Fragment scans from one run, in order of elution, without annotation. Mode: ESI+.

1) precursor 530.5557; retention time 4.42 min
m/z, Abund
470.2823, 100
471.2890, 42
406.2541, 29
452.2756, 29
472.3902, 27
493.8354, 27
186.0912, 26
402.2299, 24
462.1742, 23
133.0995, 21
172.1243, 20
302.8900, 20
222.0734, 20
361.1063, 19

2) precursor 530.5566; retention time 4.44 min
m/z, Abund
470.2869, 100
528.2913, 64
471.2921, 64
452.2721, 43
405.2396, 42
406.2622, 41
225.1050, 32
242.1772, 32
303.1219, 31
429.0851, 31
463.7151, 31
134.1022, 30
404.2434, 30
430.2920, 30

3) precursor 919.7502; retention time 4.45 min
m/z, Abund
100.1075, 100
789.9769, 65
616.3081, 42
454.9518, 40
226.0524, 35
916.4674, 35
244.0939, 33
507.2787, 32
623.2644, 31
418.2648, 30
565.9634, 30
824.7022, 30
314.0901, 29
444.2609, 29

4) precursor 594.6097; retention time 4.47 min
m/z, Abund
226.0991, 100
282.1285, 54
228.0959, 36
295.2034, 34
566.3376, 33
209.0710, 32
281.1501, 23
546.2648, 23
454.2544, 22
532.3234, 22
280.1444, 21
591.3735, 21
481.2478, 21
111.0811, 20

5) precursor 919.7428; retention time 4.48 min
m/z, Abund
565.9682, 100
616.6956, 98
684.8881, 98
246.1221, 96
499.1869, 94
861.1647, 83
315.1916, 79
453.9554, 79
606.9165, 79
608.9966, 79
745.8739, 79
886.3371, 79
790.9987, 72
301.2129, 70

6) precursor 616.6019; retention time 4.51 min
m/z, Abund
544.2556, 100
545.2584, 46
417.1603, 19
435.2016, 11
445.2197, 10
380.2067, 9
205.0010, 8
489.2211, 8
560.2561, 7
588.3135, 7
436.2206, 7
332.1028, 7
322.1203, 6
222.1065, 6

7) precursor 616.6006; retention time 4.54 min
m/z, Abund
544.2568, 100
545.2584, 38
380.2005, 15
588.3135, 15
288.1664, 13
332.1044, 13
560.2450, 12
546.2650, 11
489.2002, 10
490.2175, 10
417.1603, 10
311.0623, 9
377.1392, 9
501.2886, 9

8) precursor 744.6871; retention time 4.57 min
m/z, Abund
455.2039, 100
424.1671, 97
423.1692, 78
646.3057, 76
312.1212, 73
532.3287, 66
425.1714, 64
263.0643, 57
433.4953, 52
728.4369, 51
304.1143, 50
357.1966, 50
544.9075, 49
609.0075, 48

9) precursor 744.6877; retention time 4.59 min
m/z, Abund
455.2070, 100
312.1180, 66
313.1264, 59
456.2354, 45
545.1014, 42
646.2942, 42
712.3288, 40
424.1626, 39
263.2090, 38
277.1546, 36
429.0977, 36
411.1447, 35
562.6756, 33
150.0576, 32

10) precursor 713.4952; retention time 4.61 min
m/z, Abund
677.1839, 100
633.1923, 76
679.1830, 40
635.1916, 33
680.1818, 24
431.1154, 24
575.1541, 23
435.1146, 20
619.1368, 16
693.1697, 16
634.1949, 16
636.1880, 16
678.1859, 16
576.1400, 14

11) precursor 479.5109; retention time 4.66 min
m/z, Abund
477.2730, 100
343.1992, 85
344.1982, 33
341.1832, 26
477.3671, 23
381.1598, 23
154.9918, 22
317.2224, 20
161.0470, 19
329.1911, 19
257.9863, 19
362.8514, 18
204.1468, 18
412.8907, 18

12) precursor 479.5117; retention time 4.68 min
m/z, Abund
477.2718, 100
343.1979, 22
344.2046, 8
341.1812, 8
477.2151, 6
348.0723, 6
246.0409, 5
341.0874, 5
347.0777, 4
341.2344, 4
420.0536, 4
441.1382, 4
189.0781, 4
300.0227, 4

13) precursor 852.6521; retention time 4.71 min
m/z, Abund
850.2437, 100
792.2318, 41
790.2206, 36
756.2595, 21
793.2311, 20
791.2256, 18
794.2363, 12
757.2628, 11
410.0781, 9
376.1165, 9
403.1289, 7
795.2418, 6
412.0765, 5
748.2345, 4

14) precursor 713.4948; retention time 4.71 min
m/z, Abund
677.1836, 100
633.1943, 66
679.1825, 37
678.1852, 22
635.1924, 17
634.1990, 17
575.1503, 17
431.1176, 12
680.1854, 10
577.1495, 10
475.1059, 7
636.1894, 7
435.1161, 6
693.6669, 6

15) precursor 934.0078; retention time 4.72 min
m/z, Abund
479.2863, 100
477.2719, 61
480.2894, 37
478.2751, 21
481.2931, 10
343.1964, 3
840.4057, 3
114.1279, 2
442.3889, 2
482.2942, 2
476.2552, 2
207.0341, 2

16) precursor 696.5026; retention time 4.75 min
m/z, Abund
693.1780, 100
198.0563, 36
694.1790, 34
211.0531, 22
182.0254, 16
181.0445, 13
215.0830, 13
479.1070, 13
200.0357, 12
635.4196, 11
454.1258, 10
157.0813, 10
605.7171, 10
180.0450, 9

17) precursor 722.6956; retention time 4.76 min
m/z, Abund
290.1365, 100
164.1068, 42
403.2233, 39
262.1403, 16
99.0428, 13
291.1383, 12
404.2255, 10
448.2678, 10
719.4335, 8
404.1164, 8
163.9133, 7
639.8671, 7
682.8443, 7
164.0814, 7

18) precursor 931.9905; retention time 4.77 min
m/z, Abund
479.2878, 100
477.2713, 93
480.2889, 32
478.2745, 32
481.2929, 5
114.1271, 4
343.1999, 2

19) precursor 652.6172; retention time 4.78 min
m/z, Abund
511.0832, 100
532.2737, 86
429.8615, 75
563.0546, 75
392.1644, 73
407.1903, 73
442.8709, 70
373.2079, 69
479.2829, 67
620.2299, 64
418.1847, 62
555.9243, 62
441.2352, 58
546.2368, 58

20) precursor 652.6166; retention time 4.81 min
m/z, Abund
392.1605, 100
593.3206, 84
372.2284, 79
459.2541, 69
533.2659, 69
546.2602, 69
388.1498, 68
196.0695, 67
280.1369, 67
314.1792, 67
336.1233, 63
582.2092, 61
413.9597, 60
249.0911, 59

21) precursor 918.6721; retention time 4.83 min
m/z, Abund
421.1371, 100
424.0923, 90
882.2703, 84
465.2779, 79
477.2824, 64
143.1205, 59
824.2357, 58
822.2527, 55
426.0796, 50
481.1633, 45
496.1256, 45
267.2140, 44
408.1188, 44
153.9965, 43

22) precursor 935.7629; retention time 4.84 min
m/z, Abund
479.2852, 100
480.2870, 41
477.2693, 34
478.2703, 25
933.3204, 13
897.3613, 7
933.1474, 7
618.0966, 7
326.1414, 6
115.1298, 6
671.6812, 6
114.1307, 6
867.8425, 5
683.0428, 5

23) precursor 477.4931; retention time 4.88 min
m/z, Abund
341.1814, 100
343.1945, 88
345.2159, 60
326.1562, 45

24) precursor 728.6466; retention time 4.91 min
m/z, Abund
448.2701, 100
725.4077, 97
448.0089, 73
406.2171, 72
131.0721, 68
122.0965, 65
356.2100, 65
712.8542, 65
133.9834, 64
336.1759, 64
568.7894, 64
287.2429, 63
381.1896, 63
727.1092, 60

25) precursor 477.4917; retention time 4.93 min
m/z, Abund
343.1987, 100
345.2107, 74
327.1611, 34
339.1598, 29
341.1807, 29
381.2133, 28
475.2516, 28
438.6794, 27
421.9757, 26
224.0991, 25
355.1784, 25
374.8956, 24
344.1999, 23
461.1687, 23

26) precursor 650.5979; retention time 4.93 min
m/z, Abund
544.2203, 100
404.1255, 61
306.1027, 53
565.2150, 46
435.1986, 38
594.2668, 37
647.3773, 34
263.0400, 33
523.1946, 33
390.1407, 33
391.1803, 32
446.1498, 32
241.1331, 30
320.1037, 29

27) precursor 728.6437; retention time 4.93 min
m/z, Abund
717.6390, 100
411.1268, 72
355.2234, 70
667.2671, 70
631.7882, 69
336.2419, 68
269.0930, 65
224.1021, 63
410.8829, 62
417.0485, 60
121.9669, 58
177.1081, 57
284.3168, 57
308.0952, 57

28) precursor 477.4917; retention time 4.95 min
m/z, Abund
343.1959, 100
344.1996, 25
355.1570, 24
327.1648, 21
393.2411, 20
460.1830, 19
120.0342, 19
109.1011, 18
232.1073, 18
437.6837, 18
134.1033, 18
154.0407, 18
334.1398, 18
165.1213, 17

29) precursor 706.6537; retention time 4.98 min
m/z, Abund
216.0992, 100
491.2296, 41
164.1037, 27
226.0993, 15
217.1005, 15
492.2384, 13
206.1141, 12
282.1271, 11
209.0702, 10
172.1138, 8
111.0792, 8
493.2334, 7
283.1319, 5
430.2599, 5

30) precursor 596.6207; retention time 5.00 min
m/z, Abund
168.1007, 100
186.1126, 23
210.1438, 19
594.3311, 17
182.1132, 17
169.1049, 15
209.0732, 14
353.1982, 13
528.4822, 12
581.0795, 9
511.0453, 9
48.0563, 9
588.0599, 9
397.0142, 9

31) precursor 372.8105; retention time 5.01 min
m/z, Abund
334.1351, 100
343.1422, 41
319.1484, 26
354.6548, 22
213.0565, 20
270.1004, 19
331.0263, 19
244.0865, 18
292.1978, 17
335.1376, 17
191.0325, 17
331.2110, 17
252.0969, 17
253.0867, 17

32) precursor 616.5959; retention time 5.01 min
m/z, Abund
376.1274, 100
333.1039, 62
380.2153, 58
183.0326, 57
140.1124, 52
342.2262, 50
262.9204, 49
320.0199, 49
376.8550, 49
590.6539, 49
449.2174, 48
332.2148, 46
407.1602, 45
547.3749, 44

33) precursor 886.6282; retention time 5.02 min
m/z, Abund
790.2213, 100
791.2248, 70
792.2192, 62
793.2175, 29
851.2485, 23
850.2419, 22
410.0806, 21
852.2389, 13
581.0773, 11
794.2153, 9
582.0822, 9
853.2448, 8
828.1935, 8
734.1943, 7

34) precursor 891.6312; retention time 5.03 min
m/z, Abund
888.2186, 100
792.2194, 100
889.2172, 91
791.2270, 47
793.2217, 43
790.2188, 29
852.2396, 27
887.2244, 24
853.2350, 16
794.2247, 16
412.0746, 15
410.0823, 10
583.0834, 10
746.2285, 10

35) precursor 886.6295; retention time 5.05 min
m/z, Abund
790.2225, 100
792.2202, 38
791.2240, 34
850.2439, 23
851.2428, 15
793.2220, 14
410.0781, 11
852.2407, 11
826.1995, 7
794.2210, 7
828.1939, 6
581.0752, 5
746.2327, 5
403.1288, 5

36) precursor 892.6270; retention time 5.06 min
m/z, Abund
890.2176, 100
792.2221, 86
889.2191, 86
888.2175, 82
793.2202, 78
794.2206, 38
790.2184, 36
852.2383, 31
791.2239, 30
412.0804, 20
853.2409, 17
795.2181, 14
403.1343, 14
851.2457, 13

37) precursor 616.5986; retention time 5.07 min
m/z, Abund
376.1296, 100
560.2854, 69
449.2181, 67
488.2243, 57
332.1014, 57
530.1995, 53
489.2209, 50
404.1251, 39
418.1852, 38
531.2092, 38
561.2881, 38
613.2996, 36
447.2091, 35
205.0048, 34

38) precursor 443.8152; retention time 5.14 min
m/z, Abund
396.1147, 100
397.1084, 45
182.0253, 36
406.1197, 34
140.1068, 26
415.1100, 22
423.1018, 22
405.1210, 21
424.1046, 20
414.0896, 19
153.9978, 19
391.1029, 19
426.1173, 19
172.0060, 18

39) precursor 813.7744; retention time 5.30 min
m/z, Abund
415.6836, 100
714.2806, 78
759.2837, 64
663.7242, 58
264.0280, 56
349.7315, 53
703.2812, 51
539.2719, 49
622.2906, 49
214.0537, 48
525.0110, 48
614.2460, 48
392.1444, 47
444.8094, 47

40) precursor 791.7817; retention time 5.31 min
m/z, Abund
164.1050, 100
501.2482, 61
192.0972, 36
254.1292, 34
445.2262, 33
310.1554, 30
111.0799, 25
503.2598, 25
504.2721, 24
312.1677, 22
600.3148, 19
574.3414, 19
447.2340, 18
352.1471, 17

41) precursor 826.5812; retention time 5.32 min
m/z, Abund
790.2207, 100
792.2201, 39
794.2216, 37
791.2156, 32
410.0776, 31
359.1378, 30
403.1234, 24
288.9174, 21
425.2148, 21
732.1738, 20
747.2217, 18
412.0688, 18
522.0739, 18
688.1888, 17

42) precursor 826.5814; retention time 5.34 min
m/z, Abund
790.2227, 100
792.2178, 59
791.2227, 41
410.0777, 18
403.1315, 13
793.2167, 13
746.2343, 12
412.0729, 10
425.2122, 10
359.1365, 8
748.2346, 8
583.0736, 7
794.2296, 7
806.2182, 7

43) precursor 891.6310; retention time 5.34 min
m/z, Abund
888.2165, 100
889.2190, 93
792.2175, 76
791.2229, 53
793.2185, 43
790.2213, 33
887.2182, 26
852.2373, 24
794.2158, 20
853.2383, 17
851.2488, 12
854.2437, 11
403.1293, 10
850.2448, 9

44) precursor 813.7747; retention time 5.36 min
m/z, Abund
635.3020, 100
415.1754, 96
685.2982, 72
811.2108, 54
364.7397, 48
359.1373, 45
810.4416, 45
804.9932, 44
451.1262, 43
749.3600, 43
378.1310, 42
415.6916, 42
618.4099, 42
777.6737, 42

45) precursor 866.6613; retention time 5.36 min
m/z, Abund
864.2455, 100
806.2513, 73
770.2740, 62
804.2357, 61
182.0249, 58
808.2472, 43
771.2795, 41
172.0038, 36
807.2532, 35
579.0562, 35
200.1256, 25
772.2656, 24
805.2355, 23
809.2438, 21

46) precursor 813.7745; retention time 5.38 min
m/z, Abund
810.2048, 100
226.9511, 77
415.1934, 70
563.2678, 59
811.1903, 58
417.6815, 54
459.2066, 54
421.7170, 49
714.2896, 48
809.2120, 48
387.1923, 47
621.2927, 47
136.9777, 46
291.0793, 42

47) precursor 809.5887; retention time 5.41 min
m/z, Abund
806.2137, 100
140.1056, 70
172.0037, 50
182.0261, 44
807.2189, 27
805.4982, 26
200.0372, 22
196.0431, 21
787.4883, 21
806.5015, 19
153.9930, 19
226.9551, 16
307.0161, 14
291.0239, 14

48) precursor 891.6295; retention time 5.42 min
m/z, Abund
888.2141, 100
792.2214, 81
889.2204, 80
790.2195, 41
794.2191, 38
791.2228, 37
793.2176, 35
852.2441, 24
887.2186, 24
826.4670, 23
853.2382, 22
410.0692, 20
411.0945, 18
851.2459, 16

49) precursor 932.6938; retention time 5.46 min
m/z, Abund
481.1595, 100
896.2836, 85
421.1366, 76
438.1089, 74
836.2607, 73
898.2866, 42
567.0995, 38
838.2621, 35
440.1076, 35
897.2883, 31
837.2694, 30
899.2835, 29
439.1129, 28
482.1629, 26

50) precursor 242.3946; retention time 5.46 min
m/z, Abund
162.9700, 100
189.9445, 45
164.9778, 42
199.9900, 39

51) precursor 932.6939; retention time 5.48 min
m/z, Abund
421.1380, 100
896.2820, 90
438.1100, 83
481.1596, 67
836.2603, 63
838.2628, 46
898.2811, 41
837.2617, 39
897.2820, 33
440.1050, 29
567.0987, 29
352.1716, 22
422.1425, 21
899.2844, 19

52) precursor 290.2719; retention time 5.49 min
m/z, Abund
164.1054, 100
262.1404, 28
99.0419, 17
165.1088, 12
166.0500, 10
279.9009, 9
149.0804, 9
257.1538, 8
69.9675, 8
100.0442, 7
160.1449, 7
142.1178, 7
133.0863, 7
166.1143, 7

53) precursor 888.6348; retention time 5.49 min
m/z, Abund
790.2206, 100
792.2253, 73
886.2209, 73
410.0788, 51
791.2228, 44
411.0795, 40
850.2394, 32
412.0754, 27
794.2288, 21
852.2432, 20
793.2297, 19
853.2455, 16
565.0974, 14
310.1650, 12

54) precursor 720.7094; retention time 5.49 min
m/z, Abund
443.2871, 100
558.3480, 76
431.2449, 29
290.1372, 26
308.2135, 23
403.2271, 20
559.3544, 18
312.1211, 18
564.2825, 16
377.1706, 16
461.3008, 16
314.1322, 16
444.2919, 15
566.2709, 15

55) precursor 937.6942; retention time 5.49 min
m/z, Abund
934.2584, 100
935.2610, 71
481.1611, 49
440.1046, 45
438.1090, 41
838.2578, 37
898.2886, 32
421.1385, 31
482.1606, 27
933.2626, 27
352.1698, 22
899.2847, 22
439.1098, 18
837.2639, 18

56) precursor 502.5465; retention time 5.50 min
m/z, Abund
442.2944, 100
266.0974, 58
259.1071, 54
410.2604, 53
436.8583, 50
237.1353, 47
259.9213, 47
132.1057, 46
317.0572, 46
424.9138, 45
226.9502, 44
378.9038, 44
460.2916, 44
147.1138, 43

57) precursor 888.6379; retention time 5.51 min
m/z, Abund
886.2161, 100
790.2205, 99
792.2236, 99
410.0779, 89
412.0742, 53
852.2468, 42
793.2336, 36
411.0804, 31
791.2199, 28
468.0640, 23
851.2390, 23
850.2390, 22
794.2225, 21
828.2072, 19

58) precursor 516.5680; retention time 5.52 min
m/z, Abund
388.2415, 100
456.3137, 65
412.2822, 49
413.2872, 45
441.5330, 43
161.0907, 43
427.1233, 42
297.2251, 40
252.1941, 39
372.8437, 39
458.1215, 39
300.8966, 37
194.1189, 36
389.2530, 36

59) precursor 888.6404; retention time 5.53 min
m/z, Abund
410.0786, 100
792.2318, 69
886.2159, 52
790.2219, 49
412.0737, 38
852.2498, 36
411.0817, 29
794.2334, 29
829.2203, 26
793.2346, 23
468.0636, 22
828.2093, 17
791.2249, 16
850.2415, 16

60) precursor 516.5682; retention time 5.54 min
m/z, Abund
456.3028, 100
226.2186, 90
388.2433, 88
123.0790, 76
145.0963, 76
213.8471, 75
381.9396, 73
171.1115, 69
470.3016, 67
260.1594, 66
339.8853, 64
401.1638, 63
214.0741, 61
389.3480, 61

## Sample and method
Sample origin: Cyanobacteria
Acquired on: maXis
Preparation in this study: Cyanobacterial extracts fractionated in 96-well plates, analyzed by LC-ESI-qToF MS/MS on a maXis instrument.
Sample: method: LC-ESI-qToF MS/MS, maXis
Dataset: Cyanobacteria
Accession: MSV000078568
